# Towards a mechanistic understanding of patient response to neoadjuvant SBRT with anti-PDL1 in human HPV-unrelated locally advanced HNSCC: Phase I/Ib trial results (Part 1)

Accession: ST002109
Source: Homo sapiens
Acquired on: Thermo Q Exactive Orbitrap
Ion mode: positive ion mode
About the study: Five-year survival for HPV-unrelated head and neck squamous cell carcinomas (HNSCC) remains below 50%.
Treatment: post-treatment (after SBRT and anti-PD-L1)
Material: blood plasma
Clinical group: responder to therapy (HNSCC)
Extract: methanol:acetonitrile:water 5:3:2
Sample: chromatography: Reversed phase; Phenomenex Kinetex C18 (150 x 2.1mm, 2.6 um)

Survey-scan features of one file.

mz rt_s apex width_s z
181.083 37 1.1e5 3 -
84.912 37 1.1e5 2 -
666.951 37 3.8e5 1 -
762.818 37 3.4e5 1 -
234.894 37 3.4e5 1 -
694.831 37 3.2e5 2 -
280.092 37 3.2e5 2 -
240.967 37 3.1e5 1 -
405.968 37 3.1e5 1 -
127.123 37 3.0e5 1 -
305.960 37 2.6e5 1 -
830.806 37 2.2e5 2 -
286.907 37 2.2e5 1 -
337.980 37 2.1e5 1 -
187.991 37 1.5e5 2 -
150.977 37 1.2e5 5 -
172.980 38 3.6e5 1 -
241.008 38 3.1e5 2 -
116.993 38 2.7e5 2 -
293.021 38 2.4e5 1 -
245.949 38 1.8e5 1 -
150.932 38 1.6e5 1 -
166.047 38 9.0e4 3 -
151.039 38 3.5e5 3 -
316.986 38 3.4e5 1 -
308.954 38 2.8e5 2 -
274.881 38 2.6e5 1 -
298.052 38 1.2e5 5 -
306.976 38 9.7e4 3 -
306.957 38 3.8e5 2 -
133.074 38 3.8e5 1 -
276.119 38 3.3e5 3 -
499.033 38 2.9e5 1 -
200.859 38 2.6e5 3 -
441.074 38 2.0e5 1 -
298.101 38 2.0e5 2 -
98.919 38 1.6e5 4 -
205.082 38 1.6e5 3 -
117.068 39 3.5e5 1 -
141.066 39 2.9e5 2 -
173.042 39 2.2e5 1 -
179.048 39 1.9e5 1 -
111.537 39 1.3e5 2 -
202.118 39 3.8e5 1 -
189.123 39 3.7e5 1 -
119.084 39 3.6e5 1 -
307.043 39 3.5e5 1 -
248.149 39 3.2e5 1 -
156.138 39 3.1e5 1 -
124.039 39 2.8e5 2 -
236.998 39 2.8e5 2 -
85.029 39 2.7e5 3 -
115.037 39 2.7e5 2 -
178.086 39 2.6e5 2 -
170.042 39 2.5e5 3 -
88.113 39 2.3e5 1 -
219.097 39 2.2e5 1 -
221.003 39 2.2e5 2 -
112.040 39 2.1e5 6 -
157.097 39 2.0e5 1 -
200.128 39 1.7e5 2 -
171.063 39 1.7e5 4 -
214.051 39 1.6e5 3 -
80.050 39 1.6e5 2 -
328.916 39 1.5e5 2 -
113.035 39 1.4e5 8 -
170.117 39 1.4e5 2 -
142.048 39 1.3e5 4 -
141.959 39 1.2e5 3 -
134.045 39 1.1e5 4 -
174.014 39 3.4e5 2 -
210.050 39 3.2e5 2 -
189.069 39 3.1e5 2 -
245.186 39 2.6e5 1 -
152.071 39 2.3e5 3 -
69.071 39 2.1e5 2 -
154.047 39 2.1e5 2 -
194.118 39 1.7e5 2 -
124.076 39 1.3e5 2 -
112.076 39 9.2e4 62 -
219.047 39 8.9e4 3 -
261.131 40 3.7e5 2 -
390.109 40 3.5e5 2 -
192.048 40 3.5e5 2 -
182.985 40 3.5e5 2 -
151.035 40 3.2e5 2 -
209.092 40 2.5e5 2 -
699.225 40 2.3e5 1 -
227.079 40 2.2e5 2 -
188.035 40 1.7e5 2 -
97.534 40 1.6e5 2 -
333.090 40 1.6e5 1 -
511.995 40 1.6e5 1 -
191.081 40 1.4e5 2 -
324.137 40 1.4e5 1 -
157.083 40 1.4e5 1 -
178.134 40 1.4e5 2 -
315.066 40 1.3e5 2 -
412.093 40 1.1e5 7 -
266.115 40 9.7e4 2 -
380.922 40 9.0e4 2 -
111.039 40 3.7e5 2 -
254.823 40 3.5e5 2 -
268.104 40 3.2e5 7 -
514.039 40 3.1e5 1 -
310.976 40 3.1e5 2 -
154.990 40 2.9e5 3 -
636.758 40 2.5e5 1 -
509.998 40 2.5e5 2 -
258.817 40 2.4e5 3 -
435.205 40 2.4e5 2 -
172.956 40 2.3e5 3 -
158.003 40 2.3e5 3 -
171.076 40 2.2e5 5 -
454.036 40 2.2e5 1 -
445.119 40 2.0e5 8 -
115.039 40 1.9e5 69 -
332.958 40 1.9e5 1 -
263.013 40 1.9e5 5 -
100.113 40 1.8e5 2 -
88.040 40 1.8e5 5 -
239.149 40 1.8e5 2 -
180.086 40 1.7e5 4 -
410.054 40 1.7e5 2 -
98.513 40 1.6e5 4 -
310.999 40 1.6e5 1 -
111.021 40 1.6e5 2 -
134.039 40 1.3e5 3 -
258.110 40 1.3e5 4 -
84.058 40 1.2e5 6 -
157.061 40 8.3e4 5 -
112.051 40 7.2e4 6 -
110.020 40 3.4e5 3 -
96.045 40 3.2e5 3 -
101.071 40 2.9e5 9 -
380.969 40 2.6e5 1 -
200.906 40 2.5e5 2 -
631.803 40 2.4e5 2 -
258.865 40 2.4e5 1 -
224.885 40 2.3e5 1 -
146.081 40 2.0e5 8 -
124.938 40 2.0e5 3 -
84.056 40 1.9e5 65 -
124.897 40 1.7e5 4 -
284.888 40 1.5e5 2 -
582.207 40 1.5e5 3 -
320.865 40 1.1e5 1 -
199.180 40 7.9e4 5 -
86.061 41 2.1e5 11 -
102.092 41 1.4e5 13 -
129.055 41 1.2e5 5 -
103.051 41 9.6e4 69 -
120.966 41 1.6e5 4 -
163.060 41 1.2e5 9 -
222.135 41 3.1e5 5 -
131.010 41 2.7e5 5 -
126.895 41 1.9e5 5 -
240.925 41 1.6e5 4 -
382.865 41 1.0e5 4 -
508.188 41 9.6e4 3 -
667.175 41 6.7e4 5 -
584.204 41 6.5e4 2 -
367.991 41 6.0e4 3 -
168.961 41 5.1e4 6 -
115.958 41 5.0e4 5 -
657.225 41 4.7e4 2 -
538.147 41 4.5e4 4 -
198.010 42 7.5e4 5 -
583.207 42 6.2e4 3 -
241.216 42 5.9e4 62 -
112.087 42 4.0e4 10 -
182.048 42 3.6e5 4 -
156.984 42 1.4e5 6 -
218.984 42 1.4e5 6 -
144.138 42 5.1e4 18 -
228.232 42 4.3e4 10 -
172.206 42 4.1e4 5 -
116.995 42 3.8e4 4 -
126.091 42 3.8e4 6 -
111.081 42 3.4e4 9 -
73.029 42 3.2e4 6 -
183.996 42 3.0e4 4 -
201.984 42 2.0e5 5 -
154.086 42 1.1e5 59 -
100.989 42 6.0e4 5 -
224.067 42 5.9e4 9 -
75.045 42 5.7e4 8 -
594.158 42 5.7e4 5 -
158.981 42 5.5e4 5 -
207.032 42 5.1e4 5 -
269.107 42 3.7e4 4 -
209.153 42 3.7e4 8 -
200.201 42 3.6e4 8 -
241.179 42 3.4e4 4 -
521.136 42 3.3e4 4 -
97.040 42 3.2e4 9 -
101.035 42 3.1e4 6 -
144.982 43 4.1e4 6 -
668.176 43 3.9e4 6 -
297.242 43 3.3e4 5 -
360.150 43 3.0e4 3 -
187.071 43 5.7e4 4 -
611.166 43 2.7e4 4 -
169.061 44 3.1e4 6 -
281.247 44 3.1e4 3 -
200.092 44 3.0e4 6 -
187.133 44 2.7e4 6 -
181.053 44 2.5e4 2 -
150.091 44 3.0e4 5 -
150.038 44 4.1e4 4 -
112.062 44 3.4e4 6 -
211.169 44 3.4e4 4 -
97.065 44 3.3e4 6 -
536.165 44 2.9e4 3 -
196.097 44 2.6e4 6 -
359.028 44 2.4e4 3 -
127.075 45 7.5e4 8 -
198.043 45 4.2e4 5 -
174.995 45 3.0e4 3 -
107.071 45 3.0e4 4 -
215.128 45 3.0e4 7 -
152.038 45 2.6e4 3 -
115.095 45 2.1e4 3 -
90.092 45 1.4e5 62 -
381.986 45 8.7e4 8 -
125.096 45 6.3e4 62 -
173.071 45 2.7e4 2 -
163.039 45 2.6e4 2 -
383.983 45 2.4e4 3 -
147.065 45 2.3e4 3 -
128.062 45 3.3e4 6 -
88.113 45 2.6e4 4 -
172.977 47 1.7e5 3 -
315.079 47 1.5e5 4 -
128.951 47 1.1e5 3 -
169.977 47 6.6e4 3 -
189.959 47 5.4e4 3 -
214.003 47 5.4e4 3 -
203.975 47 3.5e4 3 -
117.102 47 8.6e4 7 -
137.987 47 5.4e4 3 -
89.072 47 4.1e4 8 -
114.972 47 3.7e4 2 -
121.101 47 3.2e4 6 -
149.940 47 3.1e4 2 -
291.951 48 3.6e5 2 -
335.977 48 2.3e5 2 -
298.949 48 1.6e5 2 -
299.932 48 1.4e5 2 -
324.945 48 1.2e5 2 -
232.953 48 8.8e4 2 -
233.982 48 8.0e4 2 -
379.899 48 7.8e4 2 -
313.948 48 6.5e4 2 -
317.899 48 5.9e4 2 -
360.150 48 5.3e4 1 -
334.925 48 5.2e4 2 -
612.162 48 4.2e4 8 -
277.972 48 4.2e4 1 -
235.003 48 3.5e4 2 -
194.081 48 3.5e4 4 -
138.066 48 3.3e4 6 -
131.070 48 3.3e4 7 -
304.938 48 3.2e4 1 -
109.029 48 2.8e4 4 -
219.966 48 3.3e5 2 -
332.977 48 1.1e5 2 -
272.007 48 1.1e5 2 -
240.987 48 1.1e5 2 -
276.986 48 8.7e4 2 -
146.053 48 7.4e4 21 -
279.927 48 5.4e4 2 -
324.216 48 5.3e4 2 -
239.095 48 5.0e4 8 -
300.946 48 4.7e4 1 -
149.026 48 4.0e4 4 -
123.081 48 3.7e4 8 -
113.024 48 3.4e4 7 -
332.206 48 3.3e4 4 -
327.869 48 3.2e4 2 -
429.025 48 2.1e5 2 1
201.956 48 1.4e5 3 -
297.242 48 3.4e4 2 -
186.131 48 3.0e4 5 -
490.975 49 1.0e5 2 -
495.931 49 9.9e4 2 -
520.139 49 4.5e4 9 -
127.058 49 3.7e4 7 -
138.091 49 3.2e4 8 -
435.977 49 2.8e5 5 -
439.980 49 2.1e5 5 -
415.964 49 1.7e5 4 -
129.055 49 1.5e5 26 -
459.954 49 1.3e5 4 -
252.972 49 1.2e5 12 -
192.032 49 1.1e5 6 -
535.949 49 1.1e5 3 -
207.050 49 1.1e5 4 -
651.981 49 9.5e4 2 -
129.046 49 8.7e4 20 -
170.081 49 8.5e4 13 -
391.987 49 8.3e4 3 -
839.050 49 7.8e4 4 -
517.898 49 7.1e4 3 -
128.042 49 6.3e4 20 -
203.081 49 6.0e4 9 -
169.097 49 5.8e4 6 -
135.044 49 5.5e4 4 -
156.065 49 5.5e4 59 -
139.112 49 5.4e4 63 -
172.097 49 5.3e4 46 -
123.117 49 5.2e4 63 -
185.153 49 4.4e4 7 -
180.065 49 4.3e4 62 -
126.066 49 4.1e4 8 -
150.027 49 4.0e4 60 -
253.216 49 3.6e4 7 -
82.066 49 3.1e4 5 -
143.034 49 3.4e5 9 -
125.023 49 2.5e5 4 -
171.029 49 2.2e5 4 -
131.022 49 2.2e5 5 -
629.998 49 9.2e4 5 -
647.024 49 8.9e4 2 -
119.034 49 7.9e4 4 -
424.011 49 5.9e4 9 -
167.107 49 5.8e4 63 -
85.065 49 4.7e4 10 -
391.284 49 4.7e4 24 -
241.074 49 4.2e4 2 -
128.082 49 3.9e4 8 -
213.148 49 2.8e4 4 -
537.148 50 9.1e4 8 -
181.122 50 5.3e4 38 -
143.107 50 4.3e4 58 -
137.096 50 3.9e4 61 -
595.135 50 3.7e4 6 -
594.114 50 1.5e5 3 -
436.984 50 7.9e4 5 -
159.017 50 7.0e4 4 -
127.112 50 4.6e4 62 -
543.146 50 4.6e4 5 -
113.024 50 4.3e4 50 -
232.994 50 4.2e4 4 -
153.041 50 4.0e4 2 -
623.026 50 3.4e4 4 -
152.034 50 3.0e5 4 -
213.068 50 1.0e5 4 -
189.039 50 9.2e4 5 -
101.024 50 5.7e4 4 -
192.069 50 5.3e4 4 -
128.062 50 5.0e4 27 -
536.955 50 4.7e4 3 -
160.133 50 4.5e4 2 -
105.019 50 4.4e4 2 -
241.179 50 4.0e4 3 -
109.076 50 3.9e4 10 -
179.106 50 2.9e4 3 -
140.034 51 4.2e4 58 -
200.092 51 3.6e4 2 -
269.107 51 3.5e4 4 -
786.140 51 2.1e5 3 -
211.775 51 1.5e5 5 -
208.366 51 1.5e5 4 -
213.262 51 1.0e5 5 -
216.792 51 9.3e4 5 -
451.988 51 6.4e4 5 -
168.077 51 5.8e4 60 -
156.102 51 4.9e4 60 -
191.540 51 4.9e4 3 -
194.545 51 4.9e4 4 -
357.066 51 4.8e4 15 -
168.102 51 4.7e4 7 -
536.165 51 4.4e4 13 -
374.108 51 4.2e4 3 -
163.111 51 3.5e4 3 -
235.092 51 3.8e5 10 -
256.042 51 3.6e5 4 -
407.030 51 3.4e5 5 1
463.130 51 3.3e5 29 -
180.029 51 2.9e5 4 -
188.055 51 2.6e5 4 -
234.060 51 2.3e5 4 -
324.128 51 2.2e5 5 1
542.143 51 2.1e5 5 -
599.056 51 2.1e5 5 1
404.034 51 2.0e5 2 2
224.063 51 1.9e5 69 -
630.192 51 1.7e5 14 -
631.006 51 1.7e5 5 -
216.050 51 1.5e5 4 -
198.039 51 1.3e5 5 -
385.061 51 1.2e5 3 -
442.975 51 1.1e5 4 -
117.055 51 1.1e5 56 -
807.060 51 1.1e5 5 -
433.978 51 1.1e5 5 -
115.003 51 1.0e5 4 -
328.983 51 9.7e4 8 -
441.978 51 9.6e4 4 -
